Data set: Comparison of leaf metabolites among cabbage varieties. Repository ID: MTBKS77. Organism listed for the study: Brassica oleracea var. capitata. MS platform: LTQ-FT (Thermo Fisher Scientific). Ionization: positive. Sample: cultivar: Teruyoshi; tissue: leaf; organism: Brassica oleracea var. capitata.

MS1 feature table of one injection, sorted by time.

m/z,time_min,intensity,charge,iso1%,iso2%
541.274,38.42,1.1e4,3,118,-
726.377,38.42,1.0e4,-,-,-
376.020,38.45,7.0e3,-,-,-
382.029,38.49,2.5e4,-,-,-
309.997,38.49,2.1e4,-,-,-
223.507,38.49,1.0e4,-,-,-
315.093,38.52,1.6e4,-,-,-
493.116,38.52,1.1e4,-,-,-
1146.751,38.52,1.1e4,-,-,-
546.278,38.52,1.0e4,-,-,-
1119.793,38.52,6.0e3,-,-,-
381.035,38.55,3.5e4,-,-,-
1121.730,38.55,1.5e4,-,-,-
376.287,38.55,8.7e3,-,-,-
381.030,38.55,8.5e3,-,-,-
640.286,38.59,7.8e3,-,-,-
235.186,38.59,7.1e3,-,-,-
561.818,38.59,6.0e3,-,-,-
551.351,38.62,3.5e4,-,-,-
380.039,38.62,2.1e4,-,-,-
377.046,38.62,9.7e3,-,-,-
419.315,38.65,9.0e3,-,-,-
811.440,38.65,7.2e3,-,-,-
664.490,38.69,1.8e4,-,-,-
327.271,38.69,1.5e4,-,-,-
1104.705,38.72,1.2e4,-,-,-
545.943,38.72,1.1e4,-,-,-
223.509,38.72,1.0e4,-,-,-
235.173,38.72,8.2e3,-,-,-
143.118,38.72,7.8e3,-,-,-
609.235,38.76,1.0e4,-,-,-
478.290,38.79,2.7e4,-,-,-
379.034,38.79,2.1e4,-,-,-
309.997,38.79,1.6e4,-,-,-
1101.764,38.79,7.7e3,-,-,-
308.000,38.82,1.8e4,-,-,-
315.092,38.85,2.1e4,-,-,-
726.377,38.85,1.1e4,-,-,-
811.876,38.85,9.6e3,-,-,-
375.976,38.85,5.2e3,-,-,-
380.028,38.89,3.5e4,-,-,-
818.913,38.89,1.8e4,-,-,-
694.452,38.89,8.7e3,-,-,-
309.997,38.92,1.8e4,-,-,-
512.273,38.92,9.0e3,-,-,-
469.362,38.92,6.9e3,-,-,-
381.035,38.95,3.3e4,-,-,-
540.604,38.95,1.3e4,-,-,-
376.021,38.95,8.1e3,-,-,-
382.029,38.98,2.8e4,-,-,-
142.097,39.02,8.1e3,-,-,-
611.264,39.02,7.9e3,-,-,-
266.232,39.08,3.8e4,-,-,-
389.111,39.08,1.6e4,-,-,-
338.341,39.08,1.2e4,-,-,-
611.277,39.12,9.0e3,-,-,-
381.040,39.12,8.2e3,-,-,-
1119.767,39.12,5.8e3,-,-,-
811.401,39.15,2.9e4,-,-,-
223.507,39.15,1.2e4,-,-,-
727.328,39.15,1.0e4,-,-,-
818.396,39.15,7.2e3,-,-,-
223.510,39.18,7.9e3,-,-,-
541.615,39.22,1.1e4,-,-,-
605.381,39.22,9.9e3,-,-,-
267.236,39.22,8.2e3,-,-,-
520.322,39.25,1.4e4,-,-,-
383.367,39.28,1.5e4,-,-,-
338.341,39.28,1.5e4,-,-,-
726.376,39.28,1.3e4,-,-,-
811.899,39.28,1.1e4,-,-,-
1118.790,39.28,8.3e3,-,-,-
235.165,39.28,7.7e3,-,-,-
379.044,39.31,1.0e4,-,-,-
1125.601,39.31,7.7e3,-,-,-
843.455,39.31,7.6e3,-,-,-
266.232,39.34,3.9e4,-,-,-
308.000,39.34,2.7e4,-,-,-
315.093,39.34,1.6e4,-,-,-
545.943,39.34,1.1e4,-,-,-
610.211,39.34,7.4e3,-,-,-
376.287,39.34,7.4e3,-,-,-
381.035,39.38,3.6e4,-,-,-
1118.646,39.38,2.1e4,-,-,-
608.267,39.38,1.2e4,-,-,-
810.453,39.38,1.0e4,-,-,-
726.345,39.41,1.6e4,-,-,-
551.351,39.44,3.5e4,-,-,-
249.206,39.44,1.8e4,-,-,-
377.046,39.44,1.0e4,-,-,-
657.265,39.44,8.2e3,-,-,-
1124.751,39.44,5.9e3,-,-,-
628.194,39.48,1.2e4,-,-,-
641.271,39.48,1.2e4,-,-,-
378.048,39.48,7.8e3,-,-,-
378.016,39.48,7.5e3,-,-,-
478.277,39.51,2.0e4,-,-,-
541.281,39.54,3.3e4,-,-,-
309.997,39.54,2.0e4,-,-,-
383.367,39.54,1.6e4,-,-,-
